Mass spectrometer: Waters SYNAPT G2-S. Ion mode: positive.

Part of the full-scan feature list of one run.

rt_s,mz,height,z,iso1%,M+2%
23,703.1519,4.4e4,1,47,26
23,177.0882,4.3e4,-,-,-
23,223.1298,4.1e4,-,-,-
23,538.2523,3.4e4,1,54,50
23,473.3167,3.1e4,1,34,-
23,841.4918,2.9e4,1,64,39
23,316.9290,2.8e4,-,-,-
23,706.4931,2.8e4,1,54,-
23,163.0386,2.5e4,-,-,-
23,437.1923,2.5e4,-,-,-
23,738.5197,2.4e4,-,-,-
23,720.5091,2.3e4,-,-,-
23,455.3330,2.2e4,-,-,-
23,810.5542,2.2e4,1,51,-
23,485.3451,2.1e4,-,-,-
23,170.0961,2.1e4,-,-,-
23,413.2856,1.9e4,-,-,-
23,441.2071,1.8e4,-,-,-
23,341.2286,1.7e4,-,-,-
23,299.2937,1.6e4,-,-,-
23,687.1790,1.6e4,1,44,-
23,854.5815,1.6e4,1,52,-
23,269.1714,1.6e4,-,-,-
23,318.9267,1.5e4,-,-,-
23,403.1406,1.4e4,-,-,-
23,557.2218,1.3e4,-,-,-
23,219.1739,1.2e4,-,-,-
23,503.2355,1.1e4,-,-,-
23,471.1663,1.1e4,-,-,-
23,601.3113,1.0e4,-,-,-
23,593.1969,9.7e3,-,-,-
23,611.2238,9.7e3,-,-,-
23,1119.5978,9.5e3,-,-,-
23,554.5490,8.9e3,-,-,-
23,285.1510,8.9e3,-,-,-
23,898.6050,8.8e3,-,-,-
23,197.0623,8.7e3,-,-,-
23,747.4029,8.4e3,-,-,-
23,251.0463,8.3e3,-,-,-
23,329.1589,8.1e3,-,-,-
23,558.2238,7.8e3,-,-,-
23,197.1001,7.6e3,-,-,-
23,91.0543,7.3e3,-,-,-
23,341.1587,7.2e3,-,-,-
24,663.4522,3.6e6,1,43,9
24,607.3896,4.3e5,1,41,9
24,551.3270,1.4e5,1,38,8
24,495.2645,1.4e5,1,31,7
24,439.2021,5.4e4,1,33,-
24,577.3332,5.4e4,1,35,54
24,701.4077,4.6e4,1,47,20
24,531.4067,3.8e4,1,36,-
24,685.4332,3.6e4,1,47,-
24,327.0772,3.3e4,-,-,-
24,971.5550,3.2e4,1,69,42
24,383.1398,2.5e4,-,-,-
24,736.5398,2.4e4,1,55,-
24,681.4713,2.2e4,1,48,-
24,766.3999,2.1e4,1,56,56
24,528.3303,1.8e4,2,68,-
24,619.3472,1.7e4,1,59,-
24,763.3776,1.6e4,1,51,-
24,664.4919,1.3e4,-,-,-
24,616.3911,1.2e4,-,-,-
24,822.4733,1.1e4,-,-,-
24,193.1079,1.1e4,-,-,-
24,934.6379,1.1e4,1,74,-
24,653.4384,1.0e4,-,-,-
24,787.4368,9.8e3,-,-,-
24,743.3799,8.7e3,-,-,-
25,615.3354,9.3e4,1,39,25
25,777.5377,5.5e4,1,57,-
25,721.5059,3.5e4,-,-,-
25,542.3713,2.0e4,2,66,-
25,599.3634,1.9e4,1,46,-
25,929.4427,1.8e4,1,71,-
25,379.7024,1.8e4,2,54,-
25,629.3450,1.7e4,1,54,-
25,575.3907,1.3e4,-,-,-
25,614.3399,1.2e4,-,-,-
25,643.3579,1.1e4,-,-,-
25,1074.6399,1.0e4,1,81,57
25,613.3413,8.7e3,-,-,-
26,515.4117,1.4e6,1,31,9
26,537.3935,3.4e5,1,31,10
26,329.2138,2.3e5,1,20,6
26,553.3675,1.5e5,1,33,18
26,708.5091,8.1e4,1,46,-
26,143.0160,5.1e4,-,-,-
26,347.2242,3.2e4,1,20,-
26,401.1433,1.7e4,-,-,-
26,551.5019,1.5e4,-,-,-
26,577.3864,1.4e4,-,-,-
26,750.5299,1.3e4,-,-,-
26,662.4449,7.3e3,-,-,-
26,1147.6403,7.2e3,-,-,-
26,385.1712,6.9e3,-,-,-
27,560.4690,3.6e4,1,35,-
27,556.4379,2.3e4,1,39,-
27,530.4222,2.2e4,-,-,-
27,532.4373,1.5e4,-,-,-
27,749.5347,1.4e4,-,-,-
27,528.4050,1.2e4,-,-,-
27,513.3951,1.2e4,-,-,-
27,558.4515,1.1e4,-,-,-
27,751.5491,8.9e3,-,-,-
27,554.4220,8.2e3,-,-,-
27,529.4600,7.6e3,-,-,-
28,1194.8143,1.2e4,1,80,37
28,887.5863,5.4e3,1,71,-
29,183.1603,3.9e3,-,-,-
31,165.0765,3.6e3,-,-,-
32,1080.5909,1.4e4,-,-,-
32,1082.5895,5.9e3,-,-,-
32,689.3587,5.9e3,-,-,-
32,107.0489,3.0e3,-,-,-
33,149.0594,3.3e3,-,-,-
35,1096.5712,6.9e3,1,72,40
35,295.1933,2.5e3,-,-,-
36,579.5331,3.2e4,1,43,11
36,1079.5884,1.8e4,-,-,-
36,1081.5912,1.1e4,-,-,-
36,1005.5401,3.4e3,-,-,-
36,898.6058,2.8e3,-,-,-
36,611.3550,2.7e3,-,-,-
37,476.3031,2.7e3,-,-,-
38,142.1337,3.1e3,-,-,-
38,152.1021,2.6e3,-,-,-
38,135.0664,2.5e3,-,-,-
40,233.1512,2.8e3,-,-,-
40,256.8951,2.5e3,-,-,-
41,142.9614,2.6e3,-,-,-
41,155.0924,2.6e3,-,-,-
42,635.4976,2.7e3,-,-,-
42,94.0651,2.7e3,-,-,-
42,207.1229,2.4e3,-,-,-
43,176.1178,2.6e3,-,-,-
44,208.1555,3.4e3,-,-,-
44,121.0638,3.0e3,-,-,-
46,85.0761,2.6e3,-,-,-
47,138.9607,3.6e3,-,-,-
47,123.0668,2.9e3,-,-,-
52,159.0994,2.8e3,-,-,-
52,338.8967,2.5e3,-,-,-
54,689.4240,2.3e3,-,-,-
